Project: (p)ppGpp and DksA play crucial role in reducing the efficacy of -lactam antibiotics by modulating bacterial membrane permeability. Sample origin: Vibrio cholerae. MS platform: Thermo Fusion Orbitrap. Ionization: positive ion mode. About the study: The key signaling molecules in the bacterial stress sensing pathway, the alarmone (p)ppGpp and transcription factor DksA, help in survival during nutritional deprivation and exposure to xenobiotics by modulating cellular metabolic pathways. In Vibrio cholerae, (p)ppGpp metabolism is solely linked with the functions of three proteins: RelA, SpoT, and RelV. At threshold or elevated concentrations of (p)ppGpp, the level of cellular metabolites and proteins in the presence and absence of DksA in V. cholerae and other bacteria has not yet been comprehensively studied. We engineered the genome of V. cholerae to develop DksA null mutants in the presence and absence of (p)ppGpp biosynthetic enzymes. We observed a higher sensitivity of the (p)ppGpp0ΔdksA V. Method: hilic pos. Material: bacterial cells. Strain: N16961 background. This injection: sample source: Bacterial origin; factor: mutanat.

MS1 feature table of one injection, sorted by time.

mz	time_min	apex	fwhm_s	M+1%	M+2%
244.1656	5.56	3.6e4	11	-	-
543.4858	5.56	3.0e4	7	-	-
165.0546	5.56	2.8e4	11	-	-
136.0758	5.56	2.5e4	12	-	-
148.0393	5.56	1.3e4	11	-	-
593.3659	5.56	1.3e4	14	-	-
154.0050	5.56	1.0e4	45	-	-
268.1655	5.56	9.7e3	9	-	-
254.9579	5.56	6.6e3	27	-	-
127.0979	5.56	4.9e3	25	-	-
346.1973	5.59	7.2e4	12	18	-
205.1183	5.59	3.8e4	9	-	-
222.9406	5.59	3.6e4	16	-	-
96.9219	5.59	2.0e4	199	-	-
259.2386	5.59	1.7e4	5	-	-
334.8290	5.59	1.6e4	16	-	-
260.8965	5.59	1.5e4	16	-	-
384.1532	5.59	1.5e4	12	-	-
206.9667	5.59	1.4e4	16	-	-
203.0217	5.59	1.0e4	11	-	-
318.8551	5.59	1.0e4	14	-	-
296.8732	5.59	9.5e3	16	-	-
244.9226	5.59	7.7e3	12	-	-
422.1091	5.59	7.3e3	11	-	-
336.8267	5.59	7.0e3	16	-	-
143.9948	5.59	7.0e3	37	-	-
280.8993	5.59	6.5e3	14	-	-
394.7851	5.59	5.6e3	11	-	-
285.0136	5.62	7.0e4	16	8	-
70.0653	5.62	5.9e4	11	-	-
344.2657	5.62	5.5e4	57	21	-
99.0918	5.62	4.9e4	9	-	-
162.1125	5.62	4.2e4	9	-	-
191.9824	5.62	2.7e4	9	-	-
407.4109	5.62	2.4e4	7	-	-
273.2362	5.62	2.4e4	7	-	-
545.4651	5.62	1.6e4	7	-	-
130.0863	5.62	1.6e4	20	-	-
134.1176	5.62	1.5e4	7	-	-
158.1176	5.62	1.4e4	7	-	-
688.1562	5.62	1.4e4	11	-	-
142.0863	5.62	1.3e4	7	-	-
398.8996	5.62	1.1e4	14	-	-
176.0085	5.62	1.1e4	7	-	-
127.0867	5.62	1.0e4	11	-	-
145.0972	5.62	9.8e3	20	-	-
220.1543	5.62	9.6e3	11	-	-
484.6916	5.62	7.8e3	16	-	-
185.0214	5.62	7.3e3	34	-	-
283.1653	5.62	7.1e3	11	-	-
98.9843	5.62	6.8e3	11	-	-
269.1608	5.62	6.7e3	14	-	-
505.1835	5.62	6.5e3	34	-	-
468.7177	5.62	6.1e3	14	-	-
320.8527	5.62	5.4e3	16	-	-
178.1226	5.62	5.2e3	18	-	-
204.1594	5.65	2.3e4	11	-	-
921.1737	5.65	2.1e4	11	144	-
246.0973	5.65	1.9e4	12	-	-
284.0531	5.65	1.7e4	11	-	-
329.1642	5.65	1.3e4	9	-	-
216.2264	5.65	1.3e4	27	-	-
227.1754	5.65	1.1e4	16	-	-
316.1867	5.65	1.0e4	7	-	-
124.0244	5.65	1.0e4	45	-	-
214.0387	5.65	8.6e3	7	-	-
544.7673	5.65	6.4e3	12	-	-
158.9965	5.65	6.2e3	21	-	-
306.3004	5.65	6.0e3	64	-	-
116.0165	5.65	6.0e3	23	-	-
542.6501	5.65	6.0e3	12	-	-
330.9151	5.65	5.2e3	11	-	-
224.9387	5.65	5.0e3	9	-	-
203.1390	5.68	3.3e4	11	-	-
98.9755	5.68	1.9e4	46	-	-
174.1489	5.68	1.7e4	16	-	-
340.2595	5.68	9.4e3	7	-	-
127.0503	5.68	8.3e3	11	-	-
276.2534	5.68	6.3e3	76	-	-
293.1748	5.68	4.9e3	27	-	-
374.6556	5.68	4.8e3	12	-	-
165.0509	5.71	6.4e4	50	14	-
86.0966	5.71	3.8e4	9	-	-
196.9524	5.71	3.6e4	37	-	-
158.0924	5.71	3.5e4	9	-	-
166.1339	5.71	3.0e4	9	-	-
307.2744	5.71	2.6e4	7	-	-
301.1330	5.71	2.2e4	11	-	-
178.8735	5.71	1.4e4	23	-	-
199.0012	5.71	9.4e3	45	-	-
175.1077	5.71	9.2e3	11	-	-
254.9304	5.71	9.0e3	14	-	-
220.9016	5.71	8.8e3	32	-	-
292.8864	5.71	7.4e3	18	-	-
112.9785	5.71	7.1e3	45	-	-
136.1050	5.71	6.5e3	130	-	-
172.8514	5.71	6.3e3	14	-	-
388.3423	5.71	5.1e3	18	-	-
548.5064	5.71	5.1e3	11	-	-
296.7286	5.71	5.0e3	11	-	-
200.9967	5.71	4.7e3	18	-	-
200.0230	5.73	7.0e4	41	7	-
138.9384	5.73	4.9e4	39	-	-
294.9294	5.73	3.4e4	25	-	-
206.0482	5.73	2.5e4	12	-	-
122.9246	5.73	2.1e4	62	-	-
199.0390	5.73	1.1e4	46	-	-
129.1387	5.73	1.1e4	25	-	-
141.1638	5.73	1.0e4	48	-	-
270.8849	5.73	9.4e3	27	-	-
104.9924	5.73	9.4e3	46	-	-
316.9204	5.73	9.0e3	27	-	-
220.9414	5.73	9.0e3	28	-	-
169.0374	5.73	7.6e3	69	-	-
158.0965	5.73	6.9e3	186	-	-
172.9079	5.73	6.5e3	28	-	-
246.8405	5.73	6.2e3	27	-	-
217.1071	5.73	5.2e3	20	-	-
204.9276	5.73	5.0e3	16	-	-
73.0762	5.73	4.5e3	12	-	-
263.0697	5.76	6.1e4	9	13	-
218.9433	5.76	5.2e4	27	-	-
146.1652	5.76	2.1e4	32	-	-
142.0350	5.76	1.7e4	45	-	-
338.9815	5.76	1.5e4	9	-	-
299.0140	5.76	1.5e4	16	-	-
200.0917	5.76	1.4e4	9	-	-
227.2230	5.76	1.3e4	43	-	-
213.2074	5.76	1.2e4	34	-	-
242.7948	5.76	1.1e4	34	-	-
278.9518	5.76	9.6e3	21	-	-
433.2416	5.76	8.2e3	43	-	-
302.7506	5.76	7.8e3	20	-	-
183.0615	5.76	7.8e3	45	-	-
244.7920	5.76	7.2e3	20	-	-
202.9693	5.76	6.9e3	20	-	-
616.4472	5.76	6.4e3	14	-	-
115.0755	5.76	6.3e3	84	-	-
316.7274	5.76	6.1e3	20	-	-
376.9374	5.76	5.4e3	7	-	-
217.1184	5.76	4.6e3	11	-	-
268.8314	5.76	4.4e3	21	-	-
158.0125	5.79	7.1e4	48	-	-
314.9880	5.79	3.6e4	16	-	-
185.1285	5.79	2.1e4	7	-	-
278.9555	5.79	1.1e4	25	-	-
175.1635	5.79	9.3e3	53	-	-
264.1807	5.79	8.9e3	9	-	-
184.0455	5.79	8.4e3	34	-	-
361.7123	5.79	7.7e3	11	-	-
390.9182	5.79	7.6e3	12	-	-
332.8944	5.79	7.5e3	25	-	-
296.9277	5.79	6.9e3	12	-	-
347.7358	5.79	6.8e3	12	-	-
298.7258	5.79	6.4e3	20	-	-
226.8208	5.79	6.4e3	21	-	-
604.4676	5.79	5.8e3	9	-	-
323.2987	5.79	5.3e3	20	-	-
448.8763	5.79	5.3e3	9	-	-
316.9861	5.79	5.2e3	12	-	-
322.7703	5.79	4.9e3	11	-	-
446.8791	5.79	4.7e3	9	-	-
123.0917	5.79	4.6e3	16	-	-
234.9172	5.82	7.8e4	34	6	26
229.1547	5.82	2.7e4	9	-	-
147.0765	5.82	2.5e4	7	-	-
379.3797	5.82	2.1e4	11	-	-
388.9206	5.82	1.4e4	16	-	-
372.9466	5.82	9.8e3	11	-	-
98.9189	5.82	9.4e3	135	-	-
209.1285	5.82	8.9e3	7	-	-
462.8531	5.82	8.8e3	11	-	-
243.1340	5.82	8.3e3	7	-	-
213.9345	5.82	7.6e3	32	-	-
602.4705	5.82	7.6e3	53	-	-
302.1962	5.82	7.2e3	9	-	-
464.8506	5.82	6.5e3	11	-	-
116.9860	5.82	6.1e3	12	-	-
376.6781	5.82	5.8e3	11	-	-
446.5910	5.82	5.5e3	11	-	-
252.1806	5.82	5.1e3	18	-	-
141.1135	5.85	5.4e4	11	-	-
296.0295	5.85	3.7e4	9	-	-
274.1052	5.85	2.9e4	9	-	-
120.9663	5.85	2.3e4	34	-	-
169.1336	5.85	1.9e4	25	-	-
453.1675	5.85	1.6e4	28	31	-
316.9589	5.85	1.5e4	7	-	-
354.9148	5.85	1.2e4	7	-	-
294.2025	5.85	1.1e4	9	-	-
838.1645	5.85	1.0e4	9	-	-
222.1125	5.85	7.7e3	64	-	-
137.1325	5.85	7.6e3	209	-	-
279.0030	5.85	6.0e3	7	-	-
184.1808	5.85	5.6e3	30	-	-
228.8180	5.85	5.5e3	18	-	-
176.8753	5.88	5.8e4	27	-	-
207.0976	5.88	5.5e4	9	-	-
94.9297	5.88	4.1e4	28	-	-
354.0789	5.88	3.2e4	7	-	-
333.3000	5.88	3.0e4	287	-	-
434.3126	5.88	2.8e4	12	23	-
414.2154	5.88	2.5e4	16	-	-
287.1172	5.88	1.9e4	9	-	-
216.0867	5.88	1.3e4	9	-	-
218.1387	5.88	1.0e4	14	-	-
332.1817	5.88	9.8e3	7	-	-
362.1923	5.88	9.0e3	9	-	-
254.0426	5.88	8.2e3	7	-	-
96.9279	5.88	7.5e3	23	-	-
290.2690	5.88	6.9e3	151	-	-
200.1281	5.88	6.8e3	7	-	-
287.7495	5.88	6.1e3	7	-	-
384.6965	5.88	4.7e3	11	-	-
335.0043	5.91	6.4e4	5	-	-
542.0685	5.91	3.2e4	9	-	-
251.9671	5.91	3.1e4	7	-	-
160.9014	5.91	2.7e4	23	-	-
223.1190	5.91	2.5e4	7	-	-
262.9121	5.91	1.6e4	7	-	-
289.9230	5.91	1.6e4	7	-	-
191.1025	5.91	1.1e4	14	-	-
300.2017	5.91	9.2e3	48	-	-
224.1281	5.91	9.1e3	9	-	-
199.1917	5.91	7.9e3	30	-	-
363.8555	5.91	6.5e3	7	-	-
162.8995	5.91	4.9e3	14	-	-
268.1040	5.91	4.6e3	11	-	-
315.2122	5.91	4.5e3	21	-	-
848.0892	5.94	7.6e4	9	27	-
139.0979	5.94	6.0e4	7	-	-
235.1441	5.94	5.5e4	7	-	-
832.1155	5.94	2.6e4	7	-	-
757.4390	5.94	2.1e4	9	-	-
337.0563	5.94	2.1e4	7	-	-
348.1765	5.94	2.0e4	9	-	-
302.2438	5.94	2.0e4	9	-	-
163.0714	5.94	1.7e4	7	-	-
376.1018	5.94	1.5e4	19	-	-
203.1390	5.94	8.4e3	7	-	-
78.9558	5.94	8.1e3	25	-	-
283.2246	5.94	7.1e3	172	-	-
357.0881	5.94	6.5e3	7	-	-
517.2618	5.94	6.4e3	11	-	-
99.1170	5.94	5.5e3	39	-	-
144.9275	5.94	5.1e3	14	-	-
180.1595	5.94	4.9e3	11	-	-
806.0785	5.97	7.3e4	5	-	-
357.0084	5.97	3.9e4	9	-	-
318.1660	5.97	3.9e4	9	-	-
199.1567	5.97	3.3e4	9	-	-
359.0072	5.97	2.9e4	9	-	-
790.1050	5.97	2.8e4	5	-	-
299.1004	5.97	2.7e4	9	-	-
344.0911	5.97	2.6e4	7	-	-
392.9677	5.97	2.6e4	7	-	-
190.1074	5.97	1.9e4	9	-	-
397.3062	5.97	1.8e4	9	-	-
394.9645	5.97	1.7e4	7	-	-
246.1812	5.97	1.5e4	9	-	-
117.1023	5.97	1.4e4	16	-	-
390.9881	5.97	1.4e4	7	-	-
101.0598	5.97	1.1e4	230	-	-
248.1856	5.97	7.5e3	14	-	-
415.2190	5.97	7.5e3	14	-	-
396.9630	5.97	6.8e3	7	-	-
357.2403	5.97	5.8e3	28	-	-
193.0819	6.00	3.9e4	9	-	-
386.1858	6.00	2.8e4	7	-	-
361.3579	6.00	1.1e4	19	-	-
356.1220	6.00	7.9e3	7	-	-
194.1022	6.03	7.9e4	11	-	-
620.0171	6.03	6.3e4	9	-	-
220.0816	6.03	4.9e4	11	-	-
349.1177	6.03	4.1e4	7	-	-
673.9466	6.03	3.6e4	7	-	-
380.1123	6.03	2.9e4	7	-	-
160.0968	6.03	2.0e4	7	-	-
192.1594	6.03	1.6e4	14	-	-
213.2325	6.03	9.9e3	12	-	-
148.0963	6.03	9.2e3	9	-	-
134.0812	6.06	7.5e4	5	-	-
500.0579	6.06	7.4e4	9	-	-
408.9813	6.06	6.9e4	7	-	-
300.0481	6.06	5.9e4	9	-	-
630.0708	6.06	5.7e4	7	-	-
393.0073	6.06	5.3e4	7	-	-
258.0375	6.06	4.7e4	5	-	-
189.1234	6.06	4.7e4	12	-	-
558.0634	6.06	4.1e4	9	-	-
200.1757	6.06	4.0e4	11	-	-
530.0686	6.06	4.0e4	9	-	-
446.9373	6.06	3.2e4	5	-	-
355.0515	6.06	3.1e4	7	-	-
225.9703	6.06	2.9e4	7	-	-
559.0951	6.06	2.9e4	12	-	-
469.2770	6.06	2.7e4	28	-	-
923.4617	6.06	2.4e4	12	77	-
556.0248	6.06	2.4e4	7	-	-
923.2106	6.06	2.3e4	11	173	-
186.0761	6.06	2.0e4	7	-	-
741.2912	6.06	1.7e4	7	-	-
486.0423	6.06	1.7e4	7	-	-
138.0551	6.06	1.7e4	9	-	-
180.0768	6.06	1.4e4	18	-	-
189.0870	6.06	1.3e4	9	-	-
227.1140	6.06	9.3e3	7	-	-
131.0339	6.09	6.3e4	7	-	-
371.0254	6.09	5.2e4	7	-	-
375.1147	6.09	4.8e4	7	-	-
187.1077	6.09	4.7e4	9	-	-
457.1120	6.09	4.6e4	11	26	-
332.1816	6.09	4.5e4	5	-	-
290.1346	6.09	3.9e4	7	-	-
333.0606	6.09	3.0e4	7	-	-
648.2722	6.09	2.9e4	7	-	-
712.2441	6.09	2.6e4	9	-	-
277.1396	6.09	2.6e4	7	-	-
344.1817	6.09	2.5e4	9	-	-
227.0339	6.09	2.4e4	9	-	-
131.0469	6.09	2.4e4	5	-	-
174.0873	6.09	1.5e4	21	-	-
226.0822	6.09	1.5e4	7	-	-
707.1322	6.09	1.3e4	7	-	-
517.0027	6.12	7.8e4	5	-	-
130.0863	6.12	7.8e4	9	-	-
566.0885	6.12	6.3e4	7	-	-
422.0361	6.12	5.6e4	23	-	-
157.0608	6.12	5.0e4	9	-	-
576.0739	6.12	4.1e4	9	-	-
550.1147	6.12	4.0e4	5	-	-
146.0812	6.12	3.7e4	9	-	-
293.2880	6.12	3.1e4	128	-	-
306.0755	6.12	2.9e4	11	-	-
85.0285	6.12	2.9e4	7	-	-
132.0768	6.12	2.6e4	7	-	-
74.0602	6.12	2.6e4	14	-	-
213.1234	6.12	2.2e4	16	-	-
642.9740	6.12	2.2e4	5	-	-
344.0315	6.12	1.8e4	7	-	-
117.0659	6.12	1.4e4	12	-	-
164.0920	6.12	1.0e4	16	-	-
139.1482	6.12	9.2e3	65	-	-
255.2431	6.12	6.6e3	98	-	-
180.0866	6.15	6.6e4	19	-	-
358.2700	6.15	6.4e4	9	-	-
276.1190	6.15	6.0e4	7	-	-
343.1235	6.15	4.6e4	9	-	-
471.3542	6.15	4.1e4	9	-	-
472.0963	6.15	4.1e4	7	-	-
922.3887	6.15	3.9e4	7	57	-
379.0638	6.15	3.7e4	7	-	-
314.0749	6.15	3.2e4	7	-	-
315.1087	6.15	3.0e4	11	-	-
672.1789	6.15	2.4e4	7	-	-
134.0449	6.15	2.4e4	7	-	-
356.0759	6.15	2.3e4	7	-	-
289.0918	6.15	2.3e4	7	-	-
728.1429	6.15	2.1e4	7	-	-
639.0947	6.15	2.0e4	7	-	-
567.0623	6.15	2.0e4	7	-	-
145.0496	6.15	1.6e4	7	-	-
127.0390	6.15	1.5e4	7	-	-
466.1127	6.15	1.4e4	7	-	-
253.1295	6.15	8.1e3	7	-	-
173.0921	6.18	7.6e4	7	-	-
620.1000	6.18	6.7e4	9	-	-
291.1187	6.18	6.3e4	7	-	-
245.1860	6.18	5.2e4	9	-	-
248.0972	6.18	3.7e4	21	-	-
462.1120	6.18	3.6e4	5	-	-
331.0538	6.18	3.1e4	9	-	-
349.0675	6.18	2.8e4	9	-	-
266.0884	6.18	2.6e4	16	-	-
621.8418	6.18	2.4e4	9	69	-
799.1281	6.18	1.5e4	9	-	-
230.1499	6.18	1.5e4	9	-	-
257.0744	6.18	1.3e4	7	-	-
164.0567	6.18	9.7e3	23	-	-
285.1193	6.21	7.7e4	9	11	-
173.0210	6.21	7.7e4	11	-	-
129.0659	6.21	4.3e4	9	-	-
288.2031	6.21	3.7e4	7	-	-
716.2635	6.21	3.5e4	7	-	-
344.0856	6.21	3.2e4	11	-	-
132.0656	6.21	3.0e4	5	-	-
339.0701	6.21	2.6e4	9	-	-
340.0810	6.21	2.6e4	11	-	-
331.0450	6.21	2.6e4	9	-	-
370.0524	6.21	2.5e4	12	-	-
730.2428	6.21	2.4e4	7	-	-
455.0120	6.21	2.1e4	7	-	-
184.1445	6.21	2.0e4	18	-	-
362.9991	6.21	1.9e4	9	-	-
566.0782	6.21	1.6e4	7	-	-
263.0876	6.21	1.4e4	11	-	-
311.0043	6.21	1.3e4	7	-	-
232.9588	6.21	1.2e4	14	-	-
219.0975	6.24	6.9e4	7	-	-
640.0453	6.24	4.5e4	7	-	-
